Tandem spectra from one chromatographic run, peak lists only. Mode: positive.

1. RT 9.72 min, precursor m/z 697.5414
[697.543, 999]
[695.541, 347]
[397.275, 290]
[323.258, 263]
[553.544, 134]
[324.261, 128]
[398.279, 98]
[694.538, 54]
[415.307, 50]
[694.493, 44]
[264.267, 38]
[321.241, 34]
[414.312, 27]
[554.544, 24]

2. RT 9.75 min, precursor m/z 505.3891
[505.385, 999]
[488.428, 325]
[503.412, 137]
[116.071, 99]
[503.355, 95]
[489.427, 60]
[503.459, 55]

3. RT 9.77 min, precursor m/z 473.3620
[473.361, 999]
[438.375, 119]
[439.378, 69]
[470.374, 24]
[471.373, 19]
[124.076, 18]
[471.327, 18]

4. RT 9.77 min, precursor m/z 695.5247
[695.529, 999]
[321.240, 595]
[552.536, 566]
[693.519, 233]
[693.479, 216]
[553.541, 206]
[692.495, 140]
[326.301, 96]
[414.411, 88]
[322.253, 80]
[301.254, 75]
[554.546, 72]
[283.249, 65]
[693.621, 63]

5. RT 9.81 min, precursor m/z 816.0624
[816.064, 999]
[634.579, 134]
[652.592, 87]
[635.582, 71]
[278.249, 44]
[653.593, 31]
[814.554, 29]
[260.242, 25]
[296.260, 19]
[616.567, 16]
[261.220, 16]
[337.104, 16]
[279.236, 15]
[314.275, 14]

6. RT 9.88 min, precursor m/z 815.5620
[815.561, 999]
[679.463, 7]
[505.339, 7]
[621.416, 6]
[563.379, 6]
[719.524, 6]
[389.249, 6]
[175.135, 6]
[447.298, 6]

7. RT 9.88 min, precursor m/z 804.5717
[447.294, 999]
[389.253, 835]
[621.420, 774]
[117.091, 683]
[679.460, 626]
[563.378, 566]
[505.336, 557]
[175.134, 556]
[737.501, 474]
[795.550, 352]
[157.106, 345]
[233.175, 313]
[115.076, 305]
[186.126, 284]

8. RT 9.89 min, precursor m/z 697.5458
[697.555, 999]
[695.529, 619]
[264.270, 387]
[321.240, 201]
[520.511, 161]
[282.281, 83]
[265.273, 73]
[658.451, 72]
[252.270, 59]
[553.537, 58]
[694.483, 58]
[682.553, 53]
[694.602, 50]
[502.499, 49]

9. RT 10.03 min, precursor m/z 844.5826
[844.583, 999]
[841.914, 20]
[157.104, 14]
[842.250, 13]
[447.295, 12]
[841.585, 12]
[737.503, 12]
[563.367, 10]
[389.254, 9]
[841.646, 9]
[313.203, 8]
[621.415, 8]
[795.537, 8]
[505.335, 7]

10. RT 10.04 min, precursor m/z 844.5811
[844.583, 999]
[841.912, 18]
[842.594, 12]
[505.338, 12]
[842.245, 11]
[447.295, 11]
[841.587, 10]
[563.379, 8]
[738.509, 7]
[244.167, 7]
[782.189, 7]
[499.334, 7]
[621.414, 6]
[117.094, 6]

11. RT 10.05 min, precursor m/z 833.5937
[447.294, 999]
[621.419, 870]
[505.335, 759]
[389.254, 722]
[563.377, 703]
[737.502, 698]
[175.132, 675]
[117.092, 659]
[679.463, 599]
[233.175, 478]
[795.551, 458]
[831.614, 431]
[186.123, 414]
[796.556, 363]

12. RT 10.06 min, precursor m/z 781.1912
[781.190, 999]
[355.072, 225]
[357.070, 194]
[356.073, 123]
[299.064, 111]
[223.065, 77]
[371.104, 60]
[301.061, 59]
[360.033, 59]
[431.090, 57]
[281.053, 56]
[361.026, 55]
[358.070, 54]
[779.574, 54]

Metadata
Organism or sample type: Homo sapiens
Acquired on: maXis
Preparation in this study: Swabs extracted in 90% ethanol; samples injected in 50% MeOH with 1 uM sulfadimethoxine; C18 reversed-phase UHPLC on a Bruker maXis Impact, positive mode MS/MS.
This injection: material: rectal swab; method: C18 RP-UHPLC, positive, Bruker maXis Impact; clinical group: pregnant; treatment: before probiotic supplement
Data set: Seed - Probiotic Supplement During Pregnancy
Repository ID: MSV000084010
